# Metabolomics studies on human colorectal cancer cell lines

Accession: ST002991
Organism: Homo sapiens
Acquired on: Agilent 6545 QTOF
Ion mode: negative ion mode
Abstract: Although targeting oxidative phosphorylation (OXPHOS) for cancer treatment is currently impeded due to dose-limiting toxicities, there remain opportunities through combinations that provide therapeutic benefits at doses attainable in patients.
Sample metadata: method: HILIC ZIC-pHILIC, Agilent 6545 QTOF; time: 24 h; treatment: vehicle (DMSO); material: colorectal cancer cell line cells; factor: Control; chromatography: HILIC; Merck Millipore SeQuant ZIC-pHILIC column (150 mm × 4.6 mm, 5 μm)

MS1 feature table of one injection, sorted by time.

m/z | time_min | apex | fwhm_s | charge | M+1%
444.996 | 13.74 | 3.6e3 | 17 | - | -
247.449 | 13.75 | 2.3e3 | 5 | - | -
174.971 | 13.75 | 2.3e3 | 9 | - | -
330.979 | 13.76 | 5.1e3 | 225 | - | -
331.000 | 13.76 | 2.5e3 | 29 | - | -
239.159 | 13.76 | 2.5e3 | 5 | - | -
430.973 | 13.76 | 2.3e3 | 71 | - | -
189.076 | 13.78 | 2.4e3 | 14 | - | -
188.093 | 13.78 | 2.0e3 | 41 | - | -
139.015 | 13.78 | 1.9e3 | 21 | - | -
300.040 | 13.79 | 2.7e3 | 32 | - | -
154.054 | 13.79 | 2.2e3 | 16 | - | -
353.100 | 13.80 | 2.3e3 | 17 | - | -
173.098 | 13.80 | 2.2e3 | 22 | - | -
156.950 | 13.80 | 1.9e3 | 8 | - | -
244.905 | 13.81 | 1.9e3 | 106 | - | -
320.897 | 13.82 | 2.1e3 | 12 | - | -
294.903 | 13.82 | 2.0e3 | 82 | - | -
313.951 | 13.83 | 3.7e3 | 47 | - | -
357.930 | 13.83 | 2.0e3 | 123 | - | -
166.054 | 13.84 | 7.6e3 | 243 | - | -
166.070 | 13.84 | 3.9e3 | 191 | - | -
122.982 | 13.84 | 2.5e3 | 62 | - | -
603.986 | 13.84 | 2.5e3 | 20 | - | -
245.917 | 13.87 | 2.4e3 | 11 | - | -
204.913 | 13.88 | 3.7e3 | 81 | - | -
418.098 | 13.89 | 2.3e3 | 3 | - | -
159.081 | 13.94 | 5.2e3 | 22 | - | -
281.003 | 13.94 | 3.5e3 | 41 | - | -
120.053 | 13.96 | 4.5e3 | 8 | - | -
603.987 | 13.96 | 2.3e3 | 3 | - | -
144.061 | 13.97 | 1.9e3 | 40 | - | -
416.111 | 13.99 | 2.7e3 | 32 | - | -
149.060 | 14.00 | 5.0e3 | 23 | - | -
290.035 | 14.00 | 2.9e3 | 24 | - | -
255.132 | 14.00 | 2.8e3 | 14 | - | -
99.926 | 14.00 | 1.9e3 | 36 | - | -
261.146 | 14.00 | 1.8e3 | 16 | - | -
313.952 | 14.02 | 3.1e3 | 5 | - | -
156.065 | 14.02 | 2.0e3 | 26 | - | -
138.019 | 14.02 | 1.9e3 | 22 | - | -
146.966 | 14.02 | 1.9e3 | 33 | - | -
231.004 | 14.03 | 3.7e3 | 150 | - | -
277.093 | 14.03 | 2.4e3 | 22 | - | -
205.090 | 14.03 | 2.3e3 | 4 | - | -
189.033 | 14.03 | 2.3e3 | 7 | - | -
188.955 | 14.05 | 2.1e3 | 93 | - | -
105.019 | 14.05 | 2.1e3 | 22 | - | -
117.075 | 14.08 | 6.4e3 | 22 | - | -
205.076 | 14.12 | 6.4e3 | 19 | - | -
120.053 | 14.12 | 4.8e3 | 15 | - | -
242.103 | 14.12 | 2.1e3 | 35 | - | -
154.054 | 14.12 | 1.9e3 | 5 | - | -
331.000 | 14.14 | 2.3e3 | 7 | - | -
694.957 | 14.15 | 2.1e3 | 66 | - | -
603.986 | 14.18 | 2.2e3 | 5 | - | -
187.061 | 14.18 | 1.8e3 | 39 | - | -
352.097 | 14.19 | 7.0e3 | 28 | - | -
435.107 | 14.19 | 2.7e3 | 5 | - | -
189.036 | 14.20 | 2.1e3 | 9 | - | -
212.023 | 14.21 | 5.1e3 | 20 | - | -
96.989 | 14.21 | 2.9e3 | 7 | - | -
311.187 | 14.21 | 2.1e3 | 8 | - | -
212.041 | 14.21 | 2.0e3 | 17 | - | -
156.945 | 14.24 | 2.3e3 | 41 | - | -
177.056 | 14.25 | 2.8e3 | 26 | - | -
211.079 | 14.27 | 1.9e3 | 28 | - | -
239.158 | 14.28 | 3.4e3 | 42 | - | -
325.204 | 14.28 | 2.0e3 | 24 | - | -
177.041 | 14.29 | 5.2e3 | 26 | - | -
175.061 | 14.32 | 2.8e3 | 16 | - | -
115.073 | 14.32 | 2.6e3 | 22 | - | -
131.008 | 14.32 | 2.2e3 | 37 | - | -
189.076 | 14.32 | 1.9e3 | 46 | - | -
60.019 | 14.32 | 1.9e3 | 73 | - | -
211.061 | 14.33 | 3.9e3 | 24 | - | -
281.002 | 14.33 | 3.5e3 | 27 | - | -
310.899 | 14.33 | 2.3e3 | 43 | - | -
167.071 | 14.34 | 4.6e3 | 24 | - | -
154.047 | 14.34 | 3.6e3 | 16 | - | -
251.120 | 14.34 | 3.0e3 | 16 | - | -
167.087 | 14.34 | 2.5e3 | 23 | - | -
288.020 | 14.34 | 2.3e3 | 14 | - | -
544.990 | 14.34 | 2.2e3 | 10 | - | -
174.957 | 14.35 | 4.1e3 | 33 | - | -
313.951 | 14.36 | 3.2e3 | 27 | - | -
581.957 | 14.36 | 2.1e3 | 113 | - | -
560.899 | 14.37 | 7.2e3 | 34 | - | -
251.101 | 14.37 | 5.1e3 | 16 | - | -
116.929 | 14.37 | 1.9e3 | 102 | - | -
189.038 | 14.38 | 1.8e3 | 8 | - | -
267.050 | 14.40 | 2.3e3 | 16 | - | -
326.051 | 14.40 | 1.9e3 | 16 | - | -
247.451 | 14.42 | 2.4e3 | 5 | - | -
290.087 | 14.49 | 1.8e3 | 28 | - | -
154.051 | 14.50 | 2.3e3 | 6 | - | -
238.024 | 14.54 | 3.9e3 | 20 | - | -
175.070 | 14.54 | 2.7e3 | 5 | - | -
317.981 | 14.55 | 2.1e3 | 19 | - | -
334.016 | 14.55 | 1.8e3 | 22 | - | -
111.033 | 14.56 | 4.5e3 | 25 | - | -
75.009 | 14.58 | 6.4e3 | 21 | - | -
331.001 | 14.58 | 2.4e3 | 22 | - | -
287.072 | 14.59 | 7.8e3 | 24 | - | -
161.045 | 14.59 | 2.4e3 | 54 | - | -
238.007 | 14.60 | 7.2e3 | 22 | - | -
163.988 | 14.60 | 1.9e3 | 72 | - | -
117.020 | 14.61 | 4.0e3 | 22 | - | -
317.001 | 14.62 | 5.5e3 | 26 | - | -
75.020 | 14.62 | 3.5e3 | 22 | - | -
279.052 | 14.62 | 3.3e3 | 16 | - | -
315.984 | 14.62 | 2.7e3 | 23 | - | -
96.979 | 14.63 | 5.8e3 | 74 | - | -
309.014 | 14.64 | 5.5e3 | 24 | - | -
386.972 | 14.64 | 5.4e3 | 22 | 1 | 23
333.994 | 14.64 | 3.6e3 | 22 | - | -
386.995 | 14.64 | 3.0e3 | 12 | - | -
335.012 | 14.65 | 5.3e3 | 26 | - | -
137.049 | 14.65 | 3.7e3 | 19 | - | -
309.996 | 14.65 | 2.4e3 | 19 | - | -
416.111 | 14.65 | 2.1e3 | 22 | - | -
240.005 | 14.67 | 3.7e3 | 20 | - | -
241.004 | 14.67 | 2.0e3 | 30 | - | -
279.072 | 14.67 | 1.9e3 | 14 | - | -
189.036 | 14.67 | 1.9e3 | 8 | - | -
117.033 | 14.68 | 2.0e3 | 23 | - | -
194.994 | 14.68 | 1.9e3 | 14 | - | -
310.899 | 14.68 | 1.9e3 | 6 | - | -
220.008 | 14.69 | 1.9e3 | 9 | - | -
240.024 | 14.69 | 1.9e3 | 18 | - | -
308.012 | 14.70 | 1.9e3 | 10 | - | -
603.987 | 14.71 | 2.2e3 | 14 | - | -
295.083 | 14.72 | 2.3e3 | 13 | - | -
388.969 | 14.72 | 2.0e3 | 24 | - | -
383.144 | 14.73 | 2.3e3 | 5 | - | -
85.041 | 14.74 | 5.1e3 | 27 | - | -
129.034 | 14.76 | 7.6e3 | 30 | - | -
394.998 | 14.76 | 3.9e3 | 5 | - | -
418.098 | 14.76 | 2.3e3 | 14 | - | -
242.041 | 14.77 | 2.5e3 | 30 | - | -
148.040 | 14.78 | 2.4e3 | 24 | - | -
201.076 | 14.78 | 1.8e3 | 18 | - | -
202.048 | 14.79 | 6.3e3 | 24 | - | -
383.122 | 14.79 | 5.3e3 | 18 | - | -
202.066 | 14.79 | 3.0e3 | 25 | - | -
203.055 | 14.79 | 2.3e3 | 14 | - | -
182.072 | 14.80 | 2.0e3 | 21 | - | -
181.085 | 14.81 | 6.7e3 | 23 | - | -
187.061 | 14.81 | 2.6e3 | 22 | - | -
247.456 | 14.81 | 2.2e3 | 5 | - | -
101.024 | 14.82 | 4.0e3 | 21 | - | -
572.079 | 14.85 | 2.6e3 | 21 | - | -
352.097 | 14.86 | 6.6e3 | 5 | - | -
239.158 | 14.86 | 3.4e3 | 65 | - | -
151.061 | 14.86 | 2.6e3 | 28 | - | -
405.102 | 14.86 | 2.0e3 | 21 | - | -
354.053 | 14.87 | 7.8e3 | 23 | 1 | 26
140.072 | 14.87 | 2.2e3 | 81 | - | -
435.106 | 14.89 | 3.2e3 | 7 | - | -
166.013 | 14.89 | 3.1e3 | 24 | - | -
192.030 | 14.90 | 1.9e3 | 24 | - | -
325.204 | 14.91 | 1.8e3 | 18 | - | -
71.014 | 14.94 | 8.2e3 | 41 | - | -
189.033 | 14.94 | 3.2e3 | 13 | - | -
71.025 | 14.95 | 4.3e3 | 33 | - | -
149.045 | 14.97 | 7.0e3 | 19 | - | -
189.076 | 14.97 | 2.3e3 | 39 | - | -
326.050 | 14.97 | 2.0e3 | 5 | - | -
149.061 | 14.98 | 3.4e3 | 20 | - | -
444.995 | 14.98 | 3.0e3 | 8 | - | -
331.000 | 14.98 | 2.8e3 | 133 | - | -
416.111 | 14.98 | 2.0e3 | 7 | - | -
234.922 | 14.99 | 2.8e3 | 17 | - | -
418.098 | 14.99 | 2.6e3 | 5 | - | -
355.057 | 14.99 | 1.8e3 | 3 | - | -
305.044 | 15.02 | 2.5e3 | 44 | - | -
96.960 | 15.02 | 1.9e3 | 10 | - | -
78.977 | 15.02 | 1.8e3 | 7 | - | -
138.000 | 15.03 | 5.1e3 | 61 | - | -
122.983 | 15.05 | 2.3e3 | 42 | - | -
245.917 | 15.05 | 2.2e3 | 38 | - | -
139.999 | 15.05 | 1.9e3 | 39 | - | -
161.060 | 15.07 | 1.9e3 | 5 | - | -
155.947 | 15.09 | 5.3e3 | 40 | - | -
252.065 | 15.09 | 3.6e3 | 14 | - | -
235.972 | 15.11 | 2.6e3 | 18 | - | -
526.067 | 15.12 | 2.0e3 | 16 | - | -
257.933 | 15.12 | 1.8e3 | 11 | - | -
202.083 | 15.13 | 1.9e3 | 13 | - | -
120.053 | 15.14 | 4.6e3 | 51 | - | -
326.051 | 15.14 | 2.0e3 | 9 | - | -
526.040 | 15.15 | 3.6e3 | 32 | 1 | 36
326.030 | 15.15 | 3.0e3 | 83 | - | -
436.085 | 15.15 | 2.1e3 | 15 | - | -
190.031 | 15.16 | 5.4e3 | 538 | - | -
313.951 | 15.17 | 5.6e3 | 34 | - | -
164.039 | 15.17 | 4.6e3 | 22 | - | -
169.098 | 15.17 | 2.2e3 | 38 | - | -
121.030 | 15.17 | 2.0e3 | 74 | - | -
163.040 | 15.18 | 4.8e3 | 28 | - | -
189.036 | 15.18 | 2.8e3 | 22 | - | -
155.962 | 15.20 | 2.4e3 | 43 | - | -
138.941 | 15.20 | 2.2e3 | 32 | - | -
477.728 | 15.20 | 1.8e3 | 34 | - | -
311.188 | 15.21 | 2.9e3 | 34 | - | -
603.989 | 15.21 | 2.6e3 | 5 | - | -
310.922 | 15.21 | 2.4e3 | 7 | - | -
336.918 | 15.21 | 1.9e3 | 7 | - | -
391.907 | 15.22 | 3.0e3 | 26 | - | -
211.039 | 15.22 | 1.8e3 | 23 | - | -
306.075 | 15.23 | 3.5e3 | 21 | - | -
325.205 | 15.23 | 2.4e3 | 16 | - | -
252.034 | 15.23 | 2.4e3 | 32 | - | -
294.902 | 15.23 | 2.3e3 | 29 | - | -
144.061 | 15.23 | 2.2e3 | 37 | - | -
358.878 | 15.23 | 1.9e3 | 34 | - | -
163.025 | 15.24 | 8.0e3 | 24 | - | -
194.906 | 15.24 | 3.1e3 | 79 | - | -
137.936 | 15.24 | 2.0e3 | 44 | - | -
188.956 | 15.24 | 1.9e3 | 22 | - | -
174.971 | 15.25 | 4.7e3 | 5 | - | -
156.946 | 15.25 | 3.7e3 | 28 | - | -
103.004 | 15.25 | 2.3e3 | 23 | - | -
315.928 | 15.25 | 2.1e3 | 30 | - | -
170.997 | 15.26 | 6.8e3 | 34 | - | -
435.106 | 15.26 | 3.9e3 | 22 | - | -
171.012 | 15.26 | 3.6e3 | 28 | - | -
444.995 | 15.26 | 3.0e3 | 7 | - | -
297.152 | 15.26 | 2.7e3 | 29 | - | -
292.911 | 15.27 | 4.1e3 | 30 | - | -
411.089 | 15.27 | 3.2e3 | 42 | - | -
294.981 | 15.27 | 2.7e3 | 93 | - | -
314.929 | 15.27 | 2.4e3 | 37 | - | -
354.077 | 15.27 | 2.1e3 | 17 | - | -
526.067 | 15.27 | 2.1e3 | 14 | - | -
288.995 | 15.29 | 2.0e3 | 18 | - | -
406.901 | 15.29 | 2.0e3 | 34 | - | -
228.931 | 15.30 | 2.5e3 | 42 | - | -
250.974 | 15.30 | 1.9e3 | 14 | - | -
96.960 | 15.30 | 1.8e3 | 22 | - | -
96.990 | 15.31 | 4.1e3 | 8 | - | -
100.947 | 15.31 | 2.0e3 | 41 | - | -
353.080 | 15.32 | 6.4e3 | 39 | - | -
346.991 | 15.32 | 1.9e3 | 18 | - | -
269.033 | 15.33 | 2.0e3 | 18 | - | -
245.114 | 15.33 | 1.8e3 | 16 | - | -
156.948 | 15.34 | 3.2e3 | 5 | - | -
365.001 | 15.34 | 2.2e3 | 16 | - | -
293.891 | 15.34 | 2.2e3 | 24 | - | -
234.924 | 15.35 | 4.0e3 | 21 | - | -
161.060 | 15.35 | 2.2e3 | 11 | - | -
326.051 | 15.35 | 1.9e3 | 9 | - | -
194.989 | 15.35 | 1.9e3 | 70 | - | -
269.013 | 15.36 | 4.2e3 | 17 | - | -
242.051 | 15.36 | 2.8e3 | 14 | - | -
325.206 | 15.36 | 2.6e3 | 9 | - | -
159.066 | 15.36 | 1.8e3 | 66 | - | -
233.039 | 15.38 | 2.2e3 | 33 | - | -
191.017 | 15.39 | 2.6e3 | 105 | - | -
113.024 | 15.40 | 2.2e3 | 32 | - | -
147.044 | 15.40 | 2.2e3 | 74 | - | -
87.020 | 15.41 | 3.1e3 | 24 | - | -
235.970 | 15.41 | 1.8e3 | 7 | - | -
195.015 | 15.42 | 5.2e3 | 26 | - | -
166.070 | 15.42 | 3.2e3 | 7 | - | -
191.062 | 15.43 | 3.3e3 | 16 | - | -
195.033 | 15.43 | 2.5e3 | 22 | - | -
179.034 | 15.45 | 2.4e3 | 24 | - | -
156.948 | 15.47 | 2.1e3 | 4 | - | -
418.098 | 15.48 | 2.4e3 | 7 | - | -
290.087 | 15.50 | 3.2e3 | 21 | - | -
89.036 | 15.51 | 3.7e3 | 27 | - | -
344.999 | 15.51 | 2.0e3 | 8 | - | -
170.848 | 15.53 | 7.6e3 | 40 | - | -
309.122 | 15.55 | 2.5e3 | 14 | - | -
138.019 | 15.55 | 2.2e3 | 7 | - | -
412.072 | 15.55 | 2.0e3 | 3 | - | -
143.035 | 15.55 | 2.0e3 | 30 | - | -
233.942 | 15.56 | 3.6e3 | 17 | - | -
218.052 | 15.56 | 1.8e3 | 12 | - | -
270.898 | 15.57 | 2.9e3 | 37 | - | -
89.025 | 15.59 | 6.7e3 | 29 | - | -
179.072 | 15.59 | 4.3e3 | 25 | - | -
253.092 | 15.59 | 3.7e3 | 26 | - | -
118.914 | 15.59 | 2.6e3 | 28 | - | -
329.117 | 15.59 | 2.3e3 | 49 | - | -
247.451 | 15.59 | 2.3e3 | 4 | - | -
84.021 | 15.59 | 1.9e3 | 21 | - | -
283.049 | 15.60 | 2.7e3 | 18 | - | -
238.996 | 15.60 | 2.1e3 | 22 | - | -
154.037 | 15.61 | 5.8e3 | 51 | - | -
190.997 | 15.61 | 2.0e3 | 153 | - | -
283.030 | 15.62 | 4.9e3 | 26 | - | -
297.821 | 15.62 | 3.1e3 | 20 | - | -
361.029 | 15.62 | 2.5e3 | 28 | - | -
330.938 | 15.62 | 2.3e3 | 22 | - | -
344.069 | 15.62 | 2.0e3 | 7 | - | -
216.036 | 15.64 | 5.7e3 | 18 | - | -
252.033 | 15.64 | 3.6e3 | 30 | - | -
253.112 | 15.64 | 1.9e3 | 15 | - | -
242.980 | 15.64 | 1.8e3 | 62 | - | -
289.089 | 15.65 | 5.9e3 | 22 | - | -
87.009 | 15.65 | 4.1e3 | 29 | - | -
336.919 | 15.65 | 3.9e3 | 35 | - | -
216.053 | 15.65 | 3.2e3 | 22 | - | -
310.922 | 15.65 | 2.7e3 | 21 | - | -
259.816 | 15.65 | 2.4e3 | 17 | - | -
139.015 | 15.65 | 2.4e3 | 39 | - | -
347.101 | 15.65 | 2.2e3 | 36 | - | -
161.061 | 15.65 | 2.1e3 | 16 | - | -
234.924 | 15.66 | 7.3e3 | 14 | - | -
361.006 | 15.66 | 4.5e3 | 30 | - | -
382.549 | 15.66 | 4.4e3 | 20 | - | -
326.031 | 15.66 | 3.4e3 | 32 | - | -
314.905 | 15.66 | 3.1e3 | 21 | - | -
382.571 | 15.66 | 2.4e3 | 19 | - | -
309.122 | 15.66 | 2.4e3 | 9 | - | -
195.828 | 15.66 | 2.4e3 | 15 | - | -
436.110 | 15.66 | 2.2e3 | 12 | - | -
191.066 | 15.66 | 2.1e3 | 14 | - | -
258.940 | 15.67 | 6.6e3 | 61 | - | -
766.104 | 15.67 | 6.4e3 | 20 | 1 | 35
434.098 | 15.67 | 5.3e3 | 20 | - | -
212.932 | 15.67 | 4.5e3 | 16 | - | -
199.805 | 15.67 | 3.3e3 | 14 | - | -
444.995 | 15.67 | 2.7e3 | 8 | - | -
160.842 | 15.67 | 2.5e3 | 16 | - | -
313.906 | 15.67 | 1.9e3 | 23 | - | -
80.928 | 15.68 | 6.5e3 | 29 | - | -
289.908 | 15.68 | 4.1e3 | 41 | - | -
342.024 | 15.68 | 2.5e3 | 41 | - | -
336.898 | 15.69 | 6.3e3 | 41 | - | -
312.908 | 15.69 | 6.2e3 | 25 | - | -
435.104 | 15.69 | 6.2e3 | 4 | - | -
346.892 | 15.69 | 6.0e3 | 28 | - | -
132.868 | 15.69 | 4.5e3 | 36 | - | -
257.936 | 15.69 | 4.3e3 | 52 | - | -
118.900 | 15.69 | 4.0e3 | 30 | - | -
196.903 | 15.69 | 3.4e3 | 54 | - | -
219.845 | 15.69 | 2.8e3 | 18 | - | -
471.940 | 15.69 | 2.6e3 | 52 | - | -
211.931 | 15.70 | 6.1e3 | 36 | - | -
312.928 | 15.70 | 3.8e3 | 18 | - | -
169.834 | 15.70 | 2.8e3 | 33 | - | -
311.911 | 15.70 | 2.0e3 | 21 | - | -
252.014 | 15.71 | 7.0e3 | 30 | - | -
134.865 | 15.71 | 5.5e3 | 32 | - | -
330.917 | 15.71 | 4.4e3 | 23 | 1 | 35
288.995 | 15.71 | 2.9e3 | 32 | - | -
255.841 | 15.71 | 2.6e3 | 20 | - | -
162.839 | 15.71 | 2.5e3 | 22 | - | -
115.040 | 15.71 | 2.4e3 | 16 | - | -
176.826 | 15.71 | 2.0e3 | 40 | - | -
94.925 | 15.73 | 5.6e3 | 22 | - | -
257.819 | 15.73 | 5.0e3 | 18 | - | -
195.810 | 15.73 | 4.5e3 | 16 | - | -
94.938 | 15.73 | 3.0e3 | 24 | - | -
332.857 | 15.73 | 2.1e3 | 31 | - | -
197.808 | 15.74 | 5.0e3 | 16 | - | -
92.940 | 15.74 | 3.6e3 | 23 | - | -
290.907 | 15.74 | 3.2e3 | 43 | - | -
344.039 | 15.74 | 3.0e3 | 41 | - | -
159.030 | 15.74 | 2.9e3 | 23 | - | -
257.838 | 15.74 | 2.8e3 | 19 | - | -
197.825 | 15.74 | 2.6e3 | 16 | - | -
214.931 | 15.74 | 2.1e3 | 23 | - | -
234.922 | 15.75 | 7.5e3 | 5 | - | -
212.947 | 15.75 | 2.6e3 | 4 | - | -
276.931 | 15.75 | 2.4e3 | 26 | - | -
347.058 | 15.75 | 2.2e3 | 22 | - | -
332.915 | 15.75 | 2.0e3 | 23 | - | -
78.930 | 15.76 | 5.3e3 | 26 | - | -
168.851 | 15.76 | 5.1e3 | 40 | - | -
219.045 | 15.76 | 2.6e3 | 5 | - | -
299.819 | 15.76 | 2.1e3 | 18 | - | -
335.901 | 15.76 | 1.9e3 | 39 | - | -
255.821 | 15.77 | 4.2e3 | 21 | - | -
366.886 | 15.77 | 3.2e3 | 25 | - | -
268.920 | 15.77 | 2.9e3 | 28 | - | -
221.842 | 15.77 | 2.2e3 | 18 | - | -
364.910 | 15.78 | 3.5e3 | 45 | - | -
167.837 | 15.78 | 2.5e3 | 30 | - | -
132.882 | 15.78 | 2.4e3 | 34 | - | -
120.897 | 15.78 | 2.3e3 | 25 | - | -
214.914 | 15.79 | 3.8e3 | 53 | - | -
136.863 | 15.79 | 2.4e3 | 28 | - | -
434.123 | 15.79 | 2.2e3 | 11 | - | -
252.883 | 15.79 | 2.0e3 | 28 | - | -
209.951 | 15.80 | 7.4e3 | 37 | - | -
211.949 | 15.80 | 3.3e3 | 37 | - | -
436.110 | 15.80 | 1.9e3 | 6 | - | -
174.828 | 15.82 | 6.4e3 | 39 | - | -
268.901 | 15.82 | 5.5e3 | 39 | - | -
154.052 | 15.82 | 2.9e3 | 39 | - | -
254.881 | 15.82 | 2.4e3 | 14 | - | -
289.928 | 15.82 | 2.1e3 | 20 | - | -
346.076 | 15.83 | 6.5e3 | 15 | - | -
288.974 | 15.83 | 5.9e3 | 57 | - | -
348.889 | 15.83 | 5.1e3 | 18 | - | -
174.971 | 15.83 | 2.3e3 | 9 | - | -
